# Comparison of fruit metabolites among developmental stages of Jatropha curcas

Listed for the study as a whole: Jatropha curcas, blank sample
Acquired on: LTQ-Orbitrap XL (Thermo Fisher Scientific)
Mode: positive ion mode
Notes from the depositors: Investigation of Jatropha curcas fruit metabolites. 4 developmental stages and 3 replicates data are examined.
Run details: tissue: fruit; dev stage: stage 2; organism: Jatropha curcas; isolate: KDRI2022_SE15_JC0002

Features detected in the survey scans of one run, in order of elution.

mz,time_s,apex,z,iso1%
1133.092,1178,1.2e5,1,45
616.059,1178,1.1e5,2,44
603.532,1178,1.1e5,2,46
1170.148,1178,1.1e5,-,-
1093.100,1178,9.2e4,1,49
1222.101,1178,7.1e4,1,58
1171.169,1179,7.1e5,1,57
379.197,1179,1.7e5,1,19
637.103,1181,1.8e5,1,29
453.269,1181,1.1e5,-,-
977.110,1183,1.7e5,1,46
619.093,1183,1.2e5,1,35
432.280,1183,9.4e4,-,-
281.138,1185,4.9e5,3,42
658.388,1185,2.2e5,1,28
325.139,1185,2.1e5,-,-
400.218,1185,1.7e5,1,25
421.203,1185,1.5e5,2,42
153.127,1185,7.1e4,-,-
1189.180,1187,7.6e4,1,50
1146.148,1188,6.7e5,1,53
1130.124,1188,1.2e5,1,42
625.064,1188,8.7e4,1,21
654.130,1190,1.4e5,-,-
485.092,1190,7.5e4,-,-
1155.101,1190,7.3e4,-,-
452.198,1192,1.7e5,2,39
507.113,1192,9.6e4,-,-
877.219,1192,6.8e4,1,77
815.094,1194,9.0e4,1,39
374.229,1195,2.7e5,1,19
193.143,1195,1.3e5,-,-
185.044,1195,1.1e5,-,-
322.568,1195,8.8e4,-,-
153.026,1195,7.6e4,-,-
296.034,1197,2.5e5,1,10
315.065,1197,9.5e4,-,-
346.234,1197,6.5e4,-,-
359.229,1199,3.3e5,1,16
1115.106,1199,1.1e5,1,42
304.166,1199,7.9e4,-,-
595.166,1200,5.8e5,1,29
145.050,1200,4.3e5,-,-
725.208,1200,2.1e5,1,40
521.087,1200,7.5e4,-,-
806.141,1200,7.4e4,1,45
332.218,1202,2.2e5,1,14
330.239,1202,1.3e5,1,13
789.115,1202,1.2e5,1,41
771.104,1202,8.0e4,-,-
622.177,1204,5.1e5,1,28
1152.138,1204,3.8e5,1,58
587.139,1204,2.0e5,1,32
675.114,1204,1.4e5,1,31
342.565,1204,9.2e4,2,38
627.132,1204,8.0e4,1,31
279.170,1204,7.1e4,-,-
274.201,1204,7.1e4,-,-
867.213,1206,8.0e4,1,41
649.104,1206,7.1e4,-,-
627.155,1208,2.0e5,1,32
291.086,1208,1.1e5,-,-
235.185,1208,8.8e4,-,-
235.176,1208,8.4e4,-,-
235.175,1208,8.1e4,-,-
482.259,1208,7.4e4,-,-
127.039,1210,1.5e5,-,-
993.082,1210,7.5e4,-,-
380.181,1210,6.7e4,-,-
335.133,1212,3.3e5,1,16
177.112,1212,2.1e5,-,-
353.144,1212,1.6e5,-,-
147.044,1212,1.0e5,-,-
360.213,1212,7.3e4,-,-
177.034,1214,4.1e5,-,-
370.171,1214,2.5e5,-,-
373.244,1214,1.0e5,-,-
546.053,1214,8.3e4,2,49
819.089,1214,7.2e4,-,-
316.223,1217,1.9e5,-,-
1156.133,1217,1.2e5,1,50
236.164,1217,1.1e5,-,-
476.306,1217,9.5e4,-,-
633.072,1217,8.1e4,1,32
398.202,1217,6.7e4,-,-
235.186,1217,6.7e4,-,-
302.207,1219,4.3e5,1,14
969.084,1219,3.2e5,1,47
434.202,1221,3.1e5,1,25
579.150,1221,6.4e4,-,-
834.099,1223,3.9e5,1,35
975.095,1225,3.4e5,1,45
1127.106,1225,2.5e5,1,56
1149.088,1225,1.1e5,1,63
624.056,1225,8.5e4,2,55
1109.095,1225,8.5e4,1,56
603.543,1225,7.4e4,2,73
746.393,1226,2.2e5,1,32
359.229,1226,1.2e5,-,-
279.170,1226,9.1e4,-,-
632.042,1226,8.7e4,2,48
245.095,1226,8.0e4,-,-
339.107,1228,3.6e5,1,13
319.152,1228,2.0e5,3,54
478.224,1228,9.1e4,-,-
478.726,1228,8.8e4,-,-
147.044,1228,8.1e4,-,-
295.102,1230,2.8e5,1,10
263.149,1230,2.6e5,1,15
419.149,1230,2.1e5,1,20
395.191,1230,1.2e5,-,-
389.217,1230,1.1e5,-,-
257.138,1232,2.4e5,1,15
417.173,1232,1.9e5,-,-
360.213,1232,1.5e5,-,-
346.234,1232,1.5e5,-,-
217.073,1232,1.4e5,-,-
449.129,1233,7.8e4,-,-
332.218,1235,4.1e5,1,16
374.229,1235,2.8e5,1,18
921.167,1235,1.7e5,1,46
471.090,1235,1.2e5,1,22
468.081,1235,1.1e5,2,47
1345.311,1235,9.8e4,1,67
329.064,1235,9.0e4,-,-
897.209,1235,8.4e4,-,-
1265.175,1235,8.0e4,1,61
1034.466,1235,7.7e4,2,116
590.114,1237,1.7e5,1,26
264.544,1237,1.2e5,2,29
346.164,1237,1.0e5,-,-
449.085,1237,9.2e4,-,-
383.065,1237,8.7e4,1,30
353.663,1237,8.5e4,-,-
893.214,1238,7.3e4,1,54
1122.127,1240,6.2e5,1,55
502.323,1240,1.1e5,-,-
959.102,1240,1.0e5,1,60
601.119,1240,6.5e4,-,-
1146.150,1240,6.5e4,1,60
397.169,1242,1.5e5,2,35
831.089,1242,1.5e5,1,38
469.175,1242,1.2e5,-,-
551.351,1242,8.0e4,2,62
243.134,1242,7.6e4,-,-
482.259,1242,7.5e4,1,30
145.050,1247,4.1e5,-,-
579.150,1247,2.8e5,1,29
849.761,1247,2.0e5,3,98
434.202,1247,1.8e5,1,23
438.085,1247,1.3e5,-,-
225.112,1247,7.0e4,-,-
481.229,1249,1.0e5,-,-
326.181,1249,9.9e4,-,-
941.090,1249,9.2e4,1,62
309.154,1249,7.4e4,-,-
520.333,1249,7.2e4,-,-
111.117,1250,3.1e5,-,-
619.093,1250,1.5e5,-,-
334.222,1250,6.7e4,-,-
316.223,1252,2.7e5,1,14
283.081,1252,1.1e5,-,-
644.054,1252,8.5e4,2,69
1189.083,1252,8.2e4,1,60
1015.090,1252,7.3e4,1,54
467.082,1252,6.8e4,-,-
491.118,1255,5.6e5,1,26
381.184,1255,2.1e5,2,32
279.170,1255,2.1e5,1,17
449.119,1255,1.7e5,-,-
508.145,1255,8.4e4,1,26
897.209,1257,3.6e5,1,46
112.120,1257,1.5e5,-,-
147.138,1257,1.3e5,-,-
197.081,1259,1.7e5,-,-
373.113,1259,1.6e5,1,26
295.102,1259,1.3e5,-,-
449.095,1259,1.2e5,1,21
217.073,1259,1.2e5,2,15
417.173,1259,9.5e4,-,-
370.656,1259,8.0e4,-,-
390.140,1259,8.0e4,-,-
1237.216,1259,7.4e4,1,66
339.108,1259,7.4e4,-,-
801.081,1260,3.4e5,1,41
789.115,1260,3.4e5,1,33
1417.186,1260,2.5e5,1,63
771.104,1260,2.1e5,1,32
419.149,1260,1.2e5,-,-
355.102,1260,9.4e4,-,-
263.149,1260,9.0e4,-,-
645.072,1262,2.4e5,1,27
481.098,1262,2.3e5,1,21
332.153,1262,1.9e5,1,16
265.143,1262,1.1e5,-,-
363.165,1263,8.4e4,-,-
360.213,1265,3.3e5,1,15
815.094,1265,1.0e5,1,28
412.174,1265,9.3e4,2,37
1342.150,1267,1.1e5,1,52
